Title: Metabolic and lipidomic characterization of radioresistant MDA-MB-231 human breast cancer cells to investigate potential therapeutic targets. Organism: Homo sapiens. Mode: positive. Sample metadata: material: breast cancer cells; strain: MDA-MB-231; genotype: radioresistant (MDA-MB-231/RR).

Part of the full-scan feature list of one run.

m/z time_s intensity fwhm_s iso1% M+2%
808.5 95 2.9e4 7 - -
591.9 95 2.6e4 3 - -
758.8 95 3.8e4 13 - -
508.6 95 2.9e4 3 - -
784.2 95 2.9e4 2 - -
613.0 95 2.8e4 10 - -
598.7 95 2.5e4 3 - -
895.5 95 4.0e4 3 - -
684.1 95 3.3e4 3 - -
1036.9 95 2.6e4 4 62 -
798.1 95 2.5e4 7 - -
813.5 95 2.2e4 12 - -
831.4 95 2.1e4 2 - -
608.2 95 3.4e4 1 - -
579.1 95 3.2e4 1 - -
523.0 95 2.3e4 7 - -
1027.1 95 2.1e4 1 - -
806.9 95 2.0e4 2 - -
628.3 95 2.0e4 5 - -
609.8 95 3.9e4 7 - -
576.9 95 3.3e4 0 - -
797.0 95 2.8e4 1 - -
815.5 95 2.8e4 4 - -
783.4 95 2.4e4 10 - -
832.3 95 2.1e4 0 - -
627.0 96 3.5e4 6 - -
759.9 96 3.2e4 1 - -
792.5 96 2.9e4 3 51 -
640.8 96 2.4e4 4 - -
826.5 96 2.1e4 3 - -
828.4 96 2.1e4 17 - -
594.0 96 3.6e4 9 - -
1036.3 96 3.5e4 14 - -
812.1 96 2.2e4 2 - -
577.6 96 2.9e4 7 - -
564.2 96 2.9e4 5 - -
615.1 96 2.8e4 10 - -
627.2 96 2.5e4 2 - -
827.4 96 2.1e4 4 - -
747.0 96 2.0e4 2 - -
730.5 96 2.0e4 7 - -
686.9 96 2.7e4 11 - -
763.2 96 2.1e4 3 - -
985.7 96 3.1e4 1 - -
622.9 96 2.9e4 7 - -
896.8 96 2.5e4 1 - -
484.5 96 2.2e4 6 - -
777.0 96 2.2e4 7 - -
817.1 96 4.2e4 19 - -
1009.0 96 3.9e4 6 - -
759.2 96 3.8e4 6 - -
785.2 96 3.1e4 2 - -
768.4 96 2.5e4 8 - -
509.4 96 2.0e4 2 - -
775.6 96 2.4e4 5 - -
772.4 96 2.0e4 1 - -
785.9 96 3.5e4 1 - -
790.4 96 2.8e4 1 - -
615.0 96 2.7e4 11 - -
782.6 96 2.5e4 5 - -
563.4 97 2.9e4 1 - -
620.9 97 2.3e4 5 - -
826.2 97 2.3e4 8 - -
734.5 97 3.1e4 6 - -
772.4 97 2.9e4 1 - -
986.3 97 2.6e4 8 - -
625.3 97 2.6e4 2 - -
704.5 97 2.5e4 6 - -
774.4 97 2.2e4 2 - -
805.1 97 3.7e4 1 - -
835.3 97 2.7e4 2 - -
623.9 97 2.6e4 9 - -
831.7 97 2.5e4 5 - -
811.2 97 2.5e4 7 - -
795.7 97 2.2e4 9 - -
671.6 97 2.1e4 3 - -
1015.4 97 2.0e4 5 84 -
732.8 97 3.8e4 2 - -
624.9 97 3.5e4 2 - -
820.5 97 3.3e4 2 - -
809.7 97 2.4e4 4 - -
796.3 97 2.3e4 5 - -
983.7 97 2.0e4 1 - -
815.0 97 3.2e4 20 - -
815.5 97 3.1e4 4 - -
590.7 97 2.8e4 9 - -
687.0 97 2.8e4 9 - -
783.6 97 2.5e4 9 - -
1169.5 97 2.3e4 3 - -
833.7 97 2.2e4 1 - -
748.4 97 2.1e4 16 - -
596.4 97 2.1e4 2 - -
985.3 97 3.1e4 10 - -
898.0 97 3.0e4 1 - -
676.9 97 2.1e4 6 - -
585.4 97 4.0e4 1 - -
563.0 97 3.7e4 1 - -
585.7 97 3.3e4 1 - -
612.7 97 2.3e4 2 - -
827.9 97 2.1e4 8 - -
